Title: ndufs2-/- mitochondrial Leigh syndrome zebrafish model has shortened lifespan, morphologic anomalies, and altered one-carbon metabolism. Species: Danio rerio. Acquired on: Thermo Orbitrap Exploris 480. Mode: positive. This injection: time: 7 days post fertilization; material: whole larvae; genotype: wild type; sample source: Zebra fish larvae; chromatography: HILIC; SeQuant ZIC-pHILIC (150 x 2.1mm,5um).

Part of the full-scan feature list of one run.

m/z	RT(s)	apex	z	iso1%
97.028	627	1.3e5	-	-
214.091	627	1.3e5	-	-
485.974	627	1.2e5	-	-
674.929	627	1.1e5	-	-
1032.444	627	9.8e4	-	-
194.103	627	9.4e4	-	-
566.897	627	9.1e4	-	-
274.041	627	8.4e4	-	-
508.963	627	8.4e4	-	-
259.022	627	8.2e4	-	-
564.988	627	8.0e4	-	-
525.970	627	8.0e4	-	-
258.111	627	7.7e4	-	-
117.102	629	8.0e5	1	6
100.076	629	5.8e5	-	-
248.077	629	1.6e5	-	-
1048.993	629	1.5e5	-	-
569.955	629	1.2e5	-	-
177.087	629	9.5e4	-	-
550.923	629	9.2e4	-	-
258.917	629	8.0e4	-	-
160.046	632	1.0e5	-	-
989.932	633	1.0e5	-	-
315.081	635	1.1e6	1	10
306.076	635	7.0e5	1	11
1154.294	635	2.4e5	-	-
887.919	635	2.1e5	-	-
1153.993	635	2.0e5	-	-
967.963	635	1.2e5	-	-
331.055	635	1.0e5	-	-
484.989	635	9.0e4	-	-
546.989	636	3.9e5	1	12
403.133	636	2.5e5	-	-
768.082	636	2.5e5	1	28
603.939	636	1.5e5	-	-
729.073	636	1.4e5	-	-
230.248	636	1.1e5	-	-
966.979	636	1.0e5	-	-
522.989	636	8.5e4	-	-
505.975	637	1.0e6	1	10
365.050	637	4.2e5	1	13
521.949	637	3.4e5	-	-
564.999	637	2.9e5	1	16
527.957	637	2.8e5	-	-
543.931	637	2.0e5	-	-
543.918	637	1.6e5	-	-
164.128	637	1.0e5	-	-
543.960	637	8.4e4	-	-
331.154	637	7.8e4	-	-
784.056	637	7.4e4	-	-
527.944	639	5.0e5	1	10
747.104	639	4.7e5	1	22
565.942	639	8.2e4	-	-
549.939	639	7.7e4	-	-
388.255	639	7.3e4	-	-
170.129	640	1.4e6	-	-
136.062	640	7.1e5	1	7
406.147	640	1.6e5	-	-
124.087	640	1.2e5	-	-
1073.193	640	1.1e5	1	49
175.144	642	4.0e5	-	-
1154.695	642	9.8e4	-	-
508.004	643	1.7e6	-	-
157.080	643	9.3e4	-	-
565.913	643	7.7e4	-	-
330.074	646	8.5e4	-	-
176.140	648	3.1e5	-	-
208.170	648	2.1e5	1	16
888.459	648	8.0e4	-	-
158.922	649	1.1e5	-	-
142.948	650	1.5e5	-	-
164.930	652	1.1e5	-	-
146.165	652	1.1e5	-	-
143.118	653	1.4e5	-	-
180.904	653	1.3e5	-	-
126.092	653	9.5e4	-	-
384.968	653	7.7e4	-	-
400.942	653	7.4e4	-	-
161.129	655	9.0e5	1	7
192.123	655	4.2e5	-	-
317.183	655	1.2e5	-	-
672.410	655	9.5e4	-	-
204.148	656	1.4e5	-	-
962.330	658	2.0e5	-	-
172.108	658	1.1e5	-	-
158.129	659	8.1e4	-	-
567.963	662	5.0e5	1	12
523.985	662	1.1e5	-	-
607.943	662	9.4e4	-	-
315.081	663	7.0e5	1	8
561.955	663	6.0e5	1	11
643.945	663	3.0e5	1	21
431.937	663	1.6e5	-	-
262.051	663	1.5e5	-	-
583.924	663	1.3e5	-	-
586.995	665	1.1e6	1	16
201.072	665	3.7e5	1	13
1046.991	665	3.2e5	1	32
524.996	665	3.0e5	-	-
152.057	665	2.8e5	-	-
562.995	665	1.5e5	-	-
605.948	665	1.1e5	-	-
581.006	665	9.6e4	-	-
623.917	665	8.7e4	-	-
1068.974	665	8.5e4	-	-
171.150	666	1.4e6	-	-
184.074	666	1.2e6	-	-
605.006	666	1.2e6	1	18
585.961	666	5.7e5	1	14
293.099	666	5.5e5	1	10
227.655	666	4.2e5	2	25
567.950	666	4.2e5	1	14
583.937	666	3.6e5	-	-
1068.959	666	3.6e5	1	41
561.946	666	2.4e5	-	-
665.927	666	1.7e5	-	-
605.919	666	1.5e5	-	-
589.945	666	1.5e5	-	-
1090.944	666	1.5e5	1	41
263.088	666	1.3e5	-	-
583.966	666	1.2e5	-	-
214.091	666	8.8e4	-	-
466.114	666	8.5e4	-	-
703.883	666	8.0e4	-	-
671.936	666	7.3e4	-	-
601.935	668	1.6e5	-	-
638.016	668	1.0e5	-	-
166.052	668	1.0e5	-	-
524.013	668	9.5e4	-	-
523.986	668	9.4e4	-	-
376.908	668	9.1e4	-	-
607.978	668	7.7e4	-	-
221.149	669	1.9e5	-	-
687.909	669	1.2e5	-	-
170.129	671	1.3e6	-	-
132.077	673	1.3e6	-	-
214.648	673	1.3e5	-	-
266.160	673	1.1e5	-	-
464.082	673	9.9e4	-	-
322.993	673	8.1e4	-	-
195.123	676	3.2e5	-	-
298.188	676	1.6e5	-	-
171.150	678	1.3e6	-	-
220.648	678	1.1e6	2	25
440.288	679	1.7e5	1	31
584.358	679	1.6e5	1	24
185.129	681	4.6e5	2	21
618.998	681	3.7e5	1	18
194.139	681	3.0e5	1	11
422.037	681	2.3e5	-	-
888.305	681	2.2e5	-	-
276.192	681	1.2e5	-	-
598.069	682	1.3e6	1	19
603.025	682	9.8e5	1	17
625.007	682	4.7e5	1	18
434.986	682	3.6e5	-	-
640.980	682	3.1e5	1	18
426.992	682	1.7e5	-	-
646.988	682	1.6e5	-	-
581.043	682	1.5e5	-	-
945.906	682	1.4e5	-	-
228.233	682	1.1e5	-	-
888.382	682	8.9e4	-	-
179.627	682	8.5e4	-	-
945.822	682	8.4e4	-	-
961.661	682	7.6e4	-	-
662.962	683	1.4e5	-	-
1048.994	683	1.2e5	-	-
1154.595	683	7.3e4	-	-
179.631	685	1.1e6	2	11
296.044	685	2.2e5	-	-
358.031	685	1.2e5	-	-
341.004	686	9.7e5	1	6
358.248	686	4.7e5	1	36
362.986	686	1.6e5	-	-
1135.287	686	1.2e5	-	-
384.968	686	9.1e4	-	-
171.150	688	1.4e6	-	-
685.204	698	8.5e4	-	-
220.926	698	7.9e4	-	-
133.097	699	1.6e6	1	6
115.087	699	2.6e5	-	-
1031.442	701	9.6e4	-	-
116.071	702	8.7e5	1	6
144.928	706	3.1e5	-	-
164.930	706	1.2e5	-	-
160.902	708	2.2e5	-	-
180.904	708	1.4e5	-	-
388.293	708	1.1e5	-	-
128.954	711	1.8e5	-	-
170.129	718	1.3e6	-	-
146.165	719	3.1e5	-	-
247.166	721	3.4e5	-	-
325.161	724	5.0e5	1	16
189.135	724	1.3e5	-	-
374.904	724	8.5e4	-	-
103.087	724	7.5e4	-	-
347.143	725	1.2e5	-	-
393.949	725	1.0e5	-	-
161.129	737	9.8e5	1	7
1031.623	737	1.9e5	-	-
888.151	737	1.2e5	-	-
260.197	738	4.4e5	1	13
725.067	738	2.9e5	-	-
628.384	738	2.3e5	-	-
1135.086	738	1.9e5	-	-
144.102	738	1.7e5	-	-
556.151	738	1.6e5	-	-
345.088	738	1.6e5	-	-
248.036	738	1.5e5	-	-
1153.993	738	1.4e5	-	-
553.132	738	1.4e5	-	-
1068.120	738	1.2e5	-	-
169.134	738	1.1e5	-	-
1048.992	738	1.1e5	-	-
158.154	738	1.1e5	-	-
1154.394	738	9.1e4	-	-
322.071	739	6.6e5	-	-
383.130	739	6.3e5	-	-
308.092	739	5.7e5	-	-
344.052	739	5.3e5	-	-
1049.540	739	4.4e5	-	-
403.133	739	4.2e5	-	-
1049.632	739	3.6e5	-	-
176.092	739	3.5e5	-	-
961.828	739	3.3e5	-	-
962.079	739	2.9e5	-	-
962.246	739	2.6e5	-	-
360.039	739	2.6e5	-	-
322.085	739	2.5e5	-	-
360.026	739	2.5e5	-	-
443.152	739	2.4e5	-	-
344.068	739	2.2e5	-	-
363.035	739	2.0e5	-	-
887.995	739	1.9e5	-	-
1031.532	739	1.9e5	-	-
383.019	739	1.8e5	-	-
1134.785	739	1.8e5	-	-
367.045	739	1.6e5	-	-
353.120	739	1.6e5	-	-
888.304	739	1.6e5	-	-
148.097	739	1.5e5	-	-
122.080	739	1.5e5	-	-
610.185	739	1.4e5	-	-
690.091	739	1.2e5	-	-
425.141	739	1.2e5	-	-
710.097	739	1.2e5	-	-
145.097	739	1.2e5	-	-
1032.141	739	1.1e5	-	-
226.776	739	1.0e5	-	-
344.073	739	9.7e4	-	-
492.183	739	9.4e4	-	-
279.160	739	9.1e4	-	-
401.051	739	9.1e4	-	-
124.059	739	8.8e4	-	-
705.083	739	8.0e4	-	-
1047.142	739	7.7e4	-	-
226.035	739	7.6e4	-	-
152.071	739	7.3e4	-	-
961.911	741	4.1e5	-	-
380.131	741	3.3e5	-	-
962.162	741	2.8e5	-	-
156.029	741	2.7e5	-	-
268.046	741	2.3e5	-	-
888.227	741	2.0e5	-	-
1049.723	741	1.9e5	-	-
290.270	741	1.7e5	-	-
152.034	741	1.5e5	-	-
1031.988	741	1.4e5	-	-
95.061	741	1.3e5	-	-
140.986	741	1.2e5	-	-
665.113	741	1.2e5	-	-
741.041	741	1.2e5	-	-
888.073	741	1.2e5	-	-
80.520	741	9.2e4	-	-
694.423	741	8.7e4	-	-
562.846	741	8.7e4	-	-
672.912	741	7.8e4	-	-
660.174	742	6.4e5	1	40
130.050	742	4.2e5	-	-
961.995	742	3.7e5	-	-
986.200	742	3.3e5	1	46
195.123	742	3.1e5	-	-
406.057	742	2.9e5	-	-
1010.158	742	2.6e5	1	39
727.043	742	2.4e5	1	27
148.061	742	2.4e5	-	-
606.371	742	2.4e5	-	-
1024.157	742	1.9e5	-	-
1154.193	742	1.9e5	-	-
250.025	742	1.5e5	-	-
385.074	742	1.4e5	-	-
988.176	742	1.3e5	-	-
387.062	742	1.2e5	-	-
673.115	742	1.1e5	-	-
173.092	742	8.9e4	-	-
1062.112	742	8.6e4	-	-
687.111	744	1.6e6	1	26
681.103	744	1.5e6	1	27
293.099	744	1.2e6	1	11
703.085	744	1.1e6	1	27
104.071	744	1.0e6	1	5
667.105	744	8.9e5	1	24
240.051	744	8.2e5	1	12
171.113	744	6.0e5	1	10
176.035	744	5.6e5	-	-
136.062	744	4.8e5	-	-
147.077	744	4.8e5	-	-
689.087	744	4.5e5	-	-
166.050	744	3.5e5	-	-
1049.449	744	3.2e5	-	-
422.037	744	2.9e5	-	-
84.045	744	2.9e5	-	-
397.989	744	2.8e5	-	-
1030.164	744	2.4e5	-	-
1049.175	744	2.2e5	-	-
226.181	744	2.2e5	-	-
1046.139	744	2.2e5	-	-
345.057	744	2.0e5	-	-
438.011	744	1.9e5	-	-
719.059	744	1.8e5	-	-
961.744	744	1.7e5	-	-
405.073	744	1.7e5	-	-
1154.093	744	1.6e5	-	-
1031.897	744	1.5e5	-	-
99.055	744	1.5e5	-	-
1049.905	744	1.5e5	-	-
743.107	744	1.5e5	-	-
184.061	744	1.4e5	-	-
263.088	744	1.3e5	-	-
400.055	744	1.3e5	-	-
651.133	744	1.3e5	-	-
113.071	744	1.3e5	-	-
367.135	744	1.2e5	-	-
211.137	744	1.1e5	-	-
138.019	744	9.0e4	-	-
86.015	744	8.9e4	-	-
143.082	744	8.1e4	-	-
230.066	744	7.6e4	-	-
150.113	745	1.1e6	1	9
382.015	745	1.1e6	-	-
184.074	745	8.6e5	-	-
555.148	745	8.3e5	-	-
234.078	745	7.8e5	-	-
210.080	745	7.0e5	-	-
222.040	745	3.5e5	-	-
1008.182	745	3.0e5	1	36
1049.358	745	2.7e5	-	-
711.069	745	2.6e5	1	30
705.061	745	2.3e5	-	-
336.710	745	2.1e5	-	-
174.040	745	1.7e5	-	-
232.062	745	1.6e5	-	-
350.206	745	1.6e5	-	-
322.069	745	1.5e5	-	-
177.087	745	1.3e5	-	-
1154.494	745	1.2e5	-	-
126.970	745	1.1e5	-	-
180.087	745	1.1e5	-	-
160.061	745	1.0e5	-	-
155.082	745	9.7e4	-	-
384.014	745	9.4e4	-	-
144.066	745	9.2e4	-	-
650.899	745	9.2e4	-	-
361.031	745	8.8e4	-	-
168.077	745	8.6e4	-	-
160.097	745	7.3e4	-	-
1049.267	747	2.9e5	-	-
151.097	747	1.9e5	-	-
1134.886	747	1.8e5	-	-
331.055	747	1.6e5	-	-
310.202	747	1.2e5	-	-
887.919	747	1.1e5	-	-
962.413	747	9.6e4	-	-
164.092	747	9.0e4	-	-
171.149	748	1.5e6	-	-
1031.168	748	8.2e4	-	-
208.118	749	4.6e5	-	-
709.093	749	3.2e5	-	-
190.108	749	2.2e5	-	-
1049.084	749	1.7e5	-	-
464.006	749	1.4e5	-	-
1134.585	749	1.4e5	-	-
1154.294	749	1.1e5	-	-
331.154	749	7.6e4	-	-
366.041	751	1.1e6	-	-
89.071	751	9.2e5	-	-
336.209	751	6.8e5	-	-
250.051	751	6.3e5	-	-
136.062	751	4.8e5	-	-
122.082	751	3.1e5	-	-
189.074	751	1.3e5	-	-
571.121	751	1.1e5	-	-
468.183	751	1.1e5	-	-
313.144	751	9.9e4	-	-
747.050	751	9.7e4	-	-
726.071	751	8.4e4	-	-
333.170	751	8.3e4	-	-
410.006	751	8.0e4	-	-
124.086	751	7.3e4	-	-
